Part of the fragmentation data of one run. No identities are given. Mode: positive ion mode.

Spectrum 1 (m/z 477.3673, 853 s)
123.1621 <69>
154.0105 <58>
197.0163 <168>
209.1166 <81>
237.1915 <97>
244.1784 <63>
285.1471 <65>
334.0358 <82>
337.1909 <908>
343.1638 <67>
349.4060 <66>
355.0091 <66>
357.1086 <115>
359.2145 <89>
362.3566 <69>
373.1967 <104>
390.3754 <98>
391.9116 <82>
393.0049 <136>
403.3088 <150>
407.3917 <214>
409.3553 <267>
415.2116 <119>
417.0594 <86>
419.2130 <156>
423.4006 <62>
425.3852 <118>
434.0954 <59>
437.0228 <60>
441.4848 <184>
445.2335 <411>
446.3481 <98>
449.7200 <92>
459.2664 <895>
460.2603 <1000>
461.5173 <64>

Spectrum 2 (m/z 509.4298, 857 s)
123.0551 <29>
154.0276 <303>
356.2088 <1000>
357.1617 <44>
478.3132 <285>
479.3838 <21>
491.4703 <33>

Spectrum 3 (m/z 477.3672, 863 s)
123.0649 <87>
156.1818 <54>
189.1618 <38>
193.0753 <49>
205.1756 <70>
212.2009 <56>
219.0406 <43>
223.1101 <49>
241.9957 <53>
249.1805 <154>
306.8646 <151>
314.2654 <76>
331.3139 <101>
337.1123 <629>
338.1349 <66>
341.0502 <128>
346.1224 <42>
392.0502 <149>
392.7675 <57>
403.2119 <69>
416.8847 <46>
417.8445 <39>
419.1178 <227>
420.6702 <55>
421.3971 <43>
426.3089 <54>
440.3579 <80>
441.4265 <70>
442.3082 <66>
445.4478 <428>
447.2848 <124>
447.9066 <65>
451.0158 <119>
458.7850 <233>
459.4450 <546>
460.2165 <1000>

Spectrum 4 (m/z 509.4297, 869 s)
123.0041 <28>
154.0679 <286>
356.2300 <1000>
357.1392 <48>
449.2800 <30>
478.3554 <323>
479.4514 <21>

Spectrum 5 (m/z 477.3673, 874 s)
168.0116 <85>
191.2133 <56>
221.0857 <34>
227.2629 <63>
230.1860 <29>
266.9575 <28>
289.2993 <41>
291.1865 <30>
297.1827 <30>
310.1971 <25>
324.8822 <47>
329.2651 <31>
335.1712 <51>
337.2288 <165>
341.0057 <26>
351.2268 <30>
357.1907 <106>
359.0889 <53>
374.2849 <38>
391.0593 <34>
392.0331 <53>
392.8868 <183>
403.1355 <41>
409.3595 <59>
417.4012 <59>
418.2359 <66>
419.1342 <114>
421.3146 <40>
441.3236 <61>
442.0171 <35>
445.5151 <221>
449.5288 <34>
459.2846 <560>
460.3726 <1000>
460.9751 <158>
468.9412 <179>

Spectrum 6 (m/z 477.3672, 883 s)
119.0817 <86>
138.9998 <31>
154.0890 <41>
196.9602 <63>
214.1678 <33>
225.0121 <33>
227.0182 <31>
241.1313 <33>
251.1139 <46>
255.0939 <39>
275.2620 <36>
310.2527 <304>
327.2632 <43>
337.2027 <210>
356.8256 <38>
371.3603 <83>
372.1553 <53>
379.4008 <48>
384.1307 <43>
390.7233 <109>
392.8794 <34>
400.1862 <44>
403.3043 <46>
409.4403 <36>
417.4107 <181>
419.2161 <94>
421.4094 <42>
432.1793 <53>
435.2895 <57>
441.3333 <120>
445.4580 <114>
452.0301 <49>
459.1557 <651>
460.2235 <1000>
461.3116 <52>
468.9510 <107>

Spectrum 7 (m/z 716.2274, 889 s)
147.0656 <42>
149.0449 <99>
163.0605 <26>
207.0317 <49>
221.0844 <65>
223.0636 <145>
225.0428 <58>
237.0793 <644>
266.9991 <168>
281.0511 <297>
285.0096 <188>
297.0825 <27>
299.0615 <138>
311.0970 <28>
341.0175 <569>
355.0695 <1000>
359.0282 <219>
371.1013 <58>
415.0397 <31>
429.0887 <160>
532.4620 <31>

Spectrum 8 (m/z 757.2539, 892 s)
184.0191 <319>
256.1288 <67>
416.2562 <91>
420.2837 <85>
431.2663 <72>
457.2335 <71>
459.2563 <205>
466.2800 <84>
472.2958 <77>
485.2281 <102>
486.1528 <108>
573.5898 <125>
574.5266 <107>
583.3541 <79>
599.3525 <77>
614.4111 <312>
616.3417 <270>
637.4279 <114>
643.6274 <98>
645.3582 <88>
652.4839 <67>
667.7627 <123>
668.9360 <245>
672.1255 <226>
697.3866 <1000>
698.5685 <745>
699.3580 <149>
705.3391 <80>
706.4347 <97>
712.7126 <141>
713.5581 <208>
714.5067 <153>
725.4146 <81>
738.4553 <177>
739.3696 <257>
747.2753 <175>

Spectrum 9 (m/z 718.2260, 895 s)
184.0206 <68>
222.9787 <23>
280.9410 <25>
282.0386 <28>
283.0566 <61>
297.0143 <70>
298.1623 <22>
299.0295 <30>
355.0601 <134>
356.1124 <95>
356.9566 <153>
371.1127 <168>
372.0212 <73>
373.0463 <158>
429.0167 <388>
430.0688 <314>
431.0045 <722>
445.1201 <103>
445.9595 <67>
446.9899 <425>
521.1614 <55>
653.0399 <90>
667.4534 <67>
668.9668 <1000>
683.0843 <575>
700.7274 <40>

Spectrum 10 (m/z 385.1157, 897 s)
147.0655 <173>
149.0447 <301>
163.0604 <344>
167.0553 <24>
181.0708 <44>
237.0790 <23>
281.0509 <1000>
297.0456 <713>
299.0612 <442>
385.1165 <460>

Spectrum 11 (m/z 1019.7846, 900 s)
366.8487 <50>
378.2112 <68>
400.8990 <91>
427.0125 <70>
427.6924 <50>
492.3129 <78>
607.4420 <85>
615.2444 <51>
659.0664 <58>
683.2194 <57>
756.3219 <51>
777.4951 <91>
815.3071 <59>
829.4980 <73>
845.2962 <74>
862.2723 <56>
874.5034 <168>
876.4625 <67>
879.4568 <414>
881.3063 <79>
901.3422 <122>
903.3690 <397>
914.0587 <59>
921.4197 <71>
934.1527 <246>
937.3385 <113>
956.2400 <66>
959.3276 <494>
959.9827 <105>
961.3726 <137>
966.6963 <99>
970.2856 <116>
981.4424 <383>
983.5723 <1000>
1001.4750 <205>
1002.6069 <194>

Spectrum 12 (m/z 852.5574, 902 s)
264.9286 <24>
283.0117 <1000>
570.5962 <251>
581.3155 <23>
592.5685 <330>
598.2892 <59>
610.4949 <84>
767.4274 <23>
793.5093 <94>
794.8229 <27>
834.8055 <26>
835.6076 <26>

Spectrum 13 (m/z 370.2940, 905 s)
81.0663 <105>
95.0327 <45>
98.0474 <127>
123.0062 <1000>
135.0798 <30>
149.0939 <26>
154.0718 <407>
189.2411 <27>
199.0374 <364>
201.1931 <22>
205.1737 <25>
217.1022 <101>
233.1624 <49>
244.3061 <41>
247.1316 <24>
257.1877 <38>
273.2840 <41>
287.2261 <25>
299.1725 <23>
311.3254 <41>
314.3711 <36>
339.3195 <64>

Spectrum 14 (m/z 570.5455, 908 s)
121.0275 <60>
123.1221 <69>
125.1152 <35>
135.1411 <112>
137.1344 <59>
144.1082 <27>
149.0722 <74>
151.1133 <36>
158.1329 <43>
163.1504 <28>
207.2325 <53>
225.1552 <357>
253.2300 <24>
254.2824 <181>
271.2926 <67>
272.2863 <1000>
273.2517 <46>
281.2300 <20>
283.2596 <22>
328.3392 <129>
371.3490 <59>
496.5578 <119>
512.6618 <21>
514.5843 <26>
527.2918 <22>
552.3292 <36>
553.3828 <166>

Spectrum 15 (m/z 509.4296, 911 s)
122.9637 <33>
154.0113 <281>
356.1623 <1000>
357.2008 <49>
449.1580 <20>
478.3286 <244>
479.3675 <39>
491.3696 <33>
500.8528 <21>

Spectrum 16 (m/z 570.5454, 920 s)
121.0124 <69>
123.0560 <49>
125.0753 <27>
135.0028 <102>
137.1112 <53>
149.0012 <70>
151.0604 <28>
153.1330 <30>
158.1675 <39>
163.1376 <25>
207.1267 <37>
225.1382 <462>
254.2308 <190>
272.2650 <1000>
328.3086 <136>
371.1711 <20>
496.4835 <97>
514.3575 <84>
552.3962 <38>
553.3384 <37>

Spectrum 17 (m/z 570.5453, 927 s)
121.0163 <66>
123.0478 <50>
125.0687 <22>
135.0439 <111>
137.1091 <45>
144.1882 <22>
149.0300 <56>
151.1872 <36>
153.0116 <36>
158.1281 <29>
163.0596 <27>
172.2170 <36>
207.1413 <44>
225.1776 <433>
254.2957 <228>
271.2638 <55>
272.2705 <1000>
273.2227 <24>
310.3873 <23>
328.3439 <100>
496.5627 <142>
514.2928 <91>
553.5293 <22>

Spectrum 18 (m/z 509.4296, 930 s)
123.0170 <28>
154.1543 <340>
356.2376 <1000>
357.2226 <32>
449.4821 <22>
478.3594 <297>
479.3777 <35>
491.5057 <33>
492.3896 <27>

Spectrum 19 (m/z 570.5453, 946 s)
121.0516 <54>
123.0204 <66>
125.0642 <35>
135.0073 <115>
137.1019 <52>
148.9535 <66>
151.0876 <49>
152.9934 <38>
158.0833 <33>
163.1517 <36>
172.1365 <34>
207.1396 <39>
225.1537 <448>
254.2481 <190>
271.3393 <65>
272.2607 <1000>
273.1912 <27>
283.1184 <27>
328.2923 <124>
496.4314 <138>
514.5821 <27>

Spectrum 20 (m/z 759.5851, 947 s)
184.0437 <511>
205.0450 <116>
280.9955 <324>
281.9786 <479>
312.2906 <130>
332.1406 <148>
395.1927 <139>
414.9414 <178>
416.0715 <153>
430.0754 <200>
489.1208 <260>
502.4113 <342>
552.2537 <135>
570.5378 <247>
571.6082 <139>
572.5287 <129>
574.4576 <240>
576.4132 <131>
594.3643 <171>
610.4666 <222>
618.5304 <148>
622.6620 <165>
635.4217 <189>
640.4876 <224>
681.7520 <130>
697.0739 <163>
697.7708 <157>
699.5512 <950>
700.4803 <761>
701.4609 <597>
713.9146 <244>
720.8160 <144>
741.5261 <1000>
742.3932 <684>
743.9303 <419>
750.3494 <142>

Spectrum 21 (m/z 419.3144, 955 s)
71.0996 <108>
85.0807 <253>
127.0173 <701>
148.9201 <495>
167.0068 <27>
274.0194 <78>
275.0596 <1000>
293.0876 <385>

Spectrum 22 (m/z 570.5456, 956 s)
121.0199 <79>
123.0302 <54>
125.0271 <35>
135.0741 <105>
137.1227 <59>
144.1210 <26>
149.0535 <53>
151.0277 <54>
158.1243 <33>
165.0109 <22>
207.2172 <59>
208.9843 <21>
225.1027 <522>
226.2558 <24>
243.1518 <27>
254.2297 <287>
272.2558 <1000>
273.2719 <36>
299.1978 <35>
328.3837 <131>
371.3420 <25>
496.5163 <109>
553.4438 <41>

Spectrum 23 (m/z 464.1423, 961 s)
147.0653 <122>
149.0448 <143>
178.7800 <34>
215.7897 <32>
243.0752 <36>
246.1492 <37>
273.1463 <33>
325.9475 <36>
341.0166 <199>
342.0185 <145>
343.0152 <1000>
359.0254 <67>
360.0270 <59>
361.0258 <500>
431.0861 <293>
446.9435 <34>

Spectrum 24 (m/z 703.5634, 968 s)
183.9910 <1000>
184.9904 <326>
185.9919 <125>
685.4648 <112>

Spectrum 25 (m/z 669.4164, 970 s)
188.2172 <173>
340.9960 <288>
485.4319 <197>
499.2389 <1000>
522.8349 <155>
555.3036 <816>
575.6434 <178>
611.3608 <287>
653.9157 <249>

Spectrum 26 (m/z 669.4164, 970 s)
183.1396 <16>
235.0844 <13>
239.0424 <17>
283.2213 <20>
297.3430 <11>
305.1395 <16>
311.2575 <25>
355.9202 <15>
366.3161 <16>
368.4433 <43>
372.2390 <11>
383.2853 <19>
521.2740 <11>
531.5332 <18>
539.1882 <14>
544.4987 <23>
545.4233 <87>
562.8549 <35>
565.0513 <10>
576.5760 <13>
579.3463 <34>
608.4910 <14>
610.5878 <40>
611.2049 <366>
612.4258 <13>
613.3245 <15>
619.9714 <180>
624.4454 <11>
629.6197 <17>
632.5135 <20>
638.4764 <37>
639.5963 <10>
650.4083 <58>
651.6768 <131>
652.8965 <68>
669.4212 <1000>

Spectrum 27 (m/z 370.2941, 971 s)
81.0077 <91>
94.9989 <45>
98.0915 <140>
109.0142 <23>
121.1057 <27>
123.0401 <996>
135.1101 <32>
146.9833 <26>
154.0930 <363>
161.1347 <28>
162.2024 <28>
163.0084 <22>
175.1366 <27>
190.9523 <24>
199.0956 <313>
216.2036 <30>
217.1564 <92>
243.0583 <40>
244.2170 <41>
266.3141 <56>
272.9692 <31>
287.2582 <23>
311.2888 <46>
313.3565 <22>
339.3381 <88>
340.6552 <50>
342.0290 <22>
352.4253 <42>
361.3581 <1000>
362.1161 <25>

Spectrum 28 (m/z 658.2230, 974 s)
163.0603 <70>
237.0792 <1000>
238.0797 <313>
239.0757 <419>
311.0977 <57>
312.0982 <26>
313.0950 <44>

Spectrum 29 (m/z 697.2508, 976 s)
184.1844 <50>
341.0504 <21>
347.4238 <20>
395.3134 <30>
501.6936 <21>
504.5551 <29>
505.6921 <60>
514.5754 <137>
516.5082 <835>
517.5189 <519>
518.6563 <37>
519.7667 <80>
534.4398 <167>
535.4917 <150>
556.5517 <24>
567.4755 <58>
572.3055 <45>
579.1854 <26>
580.3079 <26>
589.7683 <76>
592.9809 <50>
594.1425 <26>
599.4835 <32>
618.9426 <36>
637.7289 <60>
638.5189 <1000>
639.4445 <61>
654.5523 <22>
680.3622 <24>

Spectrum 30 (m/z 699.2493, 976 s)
357.0793 <151>
506.5221 <56>
518.4614 <351>
536.6039 <127>
553.7782 <137>
568.5339 <195>
569.5723 <67>
579.5097 <92>
595.0965 <215>
611.2250 <186>
612.4011 <296>
621.7025 <123>
639.4498 <1000>
640.5020 <543>
641.2128 <146>
649.4774 <249>
664.2949 <374>
668.7165 <77>
681.0533 <107>
682.7573 <280>
690.0446 <176>

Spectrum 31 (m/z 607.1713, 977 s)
133.0499 <29>
147.0656 <56>
149.0448 <146>
163.0605 <1000>
181.0710 <119>
207.0323 <89>
221.0844 <102>
223.0272 <46>
225.0428 <136>
237.0794 <560>
241.0378 <28>
281.0511 <348>
297.0460 <40>
299.0614 <147>
311.0978 <238>
341.0174 <70>
355.0703 <35>
359.0287 <29>
385.1165 <39>
415.0361 <26>

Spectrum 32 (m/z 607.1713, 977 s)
132.9217 <90>
148.9166 <57>
162.9442 <933>
180.9209 <30>
206.9859 <46>
222.9425 <29>
236.9737 <1000>
281.0395 <50>
311.0171 <753>
355.0587 <37>
384.9945 <761>
428.9473 <39>
503.0291 <23>

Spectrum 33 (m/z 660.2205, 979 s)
163.0605 <76>
165.0569 <33>
237.0793 <894>
238.0799 <518>
239.0759 <1000>
240.0770 <206>
241.0719 <128>
311.0982 <37>
312.0985 <39>
313.0957 <80>
314.0991 <24>

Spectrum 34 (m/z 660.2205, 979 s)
237.0470 <79>
238.0330 <48>
239.0163 <101>
519.5308 <27>
610.1659 <102>
611.0836 <1000>

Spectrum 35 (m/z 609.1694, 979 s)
133.0495 <24>
147.0655 <50>
149.0448 <167>
150.0433 <23>
151.0417 <37>
163.0604 <1000>
164.0600 <128>
165.0569 <214>
181.0710 <126>
183.0676 <22>
207.0322 <64>
209.0282 <23>
221.0840 <100>
222.0845 <23>
223.0273 <39>
223.0809 <36>
225.0429 <121>
226.0424 <32>
227.0390 <34>
237.0792 <416>
238.0794 <124>
239.0760 <158>
241.0374 <24>
281.0510 <212>
282.0513 <95>
283.0479 <160>
299.0636 <96>
300.0623 <26>
301.0585 <69>
311.0979 <131>
312.0984 <53>
313.0957 <121>
343.0142 <41>
357.0674 <30>
361.0274 <26>
387.1127 <34>

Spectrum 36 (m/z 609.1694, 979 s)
132.9546 <115>
149.0973 <33>
150.9046 <23>
162.9697 <1000>
163.9750 <316>
164.9659 <303>
181.0516 <43>
207.0601 <35>
209.0136 <33>
223.0316 <21>
237.0373 <818>
238.0638 <325>
239.0593 <442>
281.0595 <37>
282.9862 <47>
311.0284 <429>
312.0744 <235>
313.0440 <499>
355.0950 <23>
356.1180 <22>
357.0904 <40>
385.0203 <325>
386.0439 <296>
387.1141 <646>
430.1701 <25>
431.0420 <59>
505.0125 <31>
591.3070 <59>
592.3629 <25>

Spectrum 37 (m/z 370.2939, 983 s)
81.1118 <64>
95.0856 <25>
98.0662 <111>
121.1086 <24>
123.0692 <1000>
123.9675 <21>
135.0316 <30>
138.1258 <21>
148.0786 <25>
154.0752 <357>
161.1821 <42>
163.1570 <22>
199.1199 <218>
217.1716 <54>
219.1944 <26>
234.2547 <24>
243.2267 <33>
283.1574 <23>
311.3090 <79>
314.3794 <44>
327.7502 <34>
339.2490 <70>
341.1688 <40>
361.3799 <368>
362.2069 <25>

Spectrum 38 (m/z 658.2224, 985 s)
163.0604 <61>
237.0792 <1000>
238.0798 <296>
239.0757 <441>
311.0981 <53>
312.0984 <22>
313.0949 <36>

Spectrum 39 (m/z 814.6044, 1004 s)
146.9819 <114>
184.0731 <1000>
300.0178 <38>
428.7519 <37>
518.5815 <28>
561.6230 <31>
598.6194 <30>
609.4944 <68>
631.4684 <320>
658.5819 <32>
675.3465 <36>
679.0974 <29>
755.4520 <57>
772.4167 <32>
797.5864 <44>

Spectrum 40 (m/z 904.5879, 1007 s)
184.0252 <192>
399.9093 <205>
464.1617 <169>
465.4133 <135>
476.3865 <381>
502.4337 <92>
520.4907 <132>
526.4180 <87>
562.3193 <205>
565.1088 <94>
572.4537 <100>
600.3461 <162>
602.9260 <200>
603.6948 <171>
604.3607 <94>
605.6692 <143>
609.1218 <67>
625.4156 <90>
627.7001 <320>
629.8348 <110>
650.5714 <299>
714.4561 <107>
752.6472 <74>
756.6447 <180>
759.4594 <86>
785.5577 <72>
786.5124 <94>
815.3247 <247>
823.4894 <103>
828.5181 <147>
843.7621 <142>
844.4606 <422>
845.6224 <641>
886.4122 <474>
887.6403 <789>
904.5803 <1000>

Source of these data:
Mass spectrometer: LTQ Velos ETD
Method: LC-MS/MS lipidomics positive mode
Run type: pooled QC
Title: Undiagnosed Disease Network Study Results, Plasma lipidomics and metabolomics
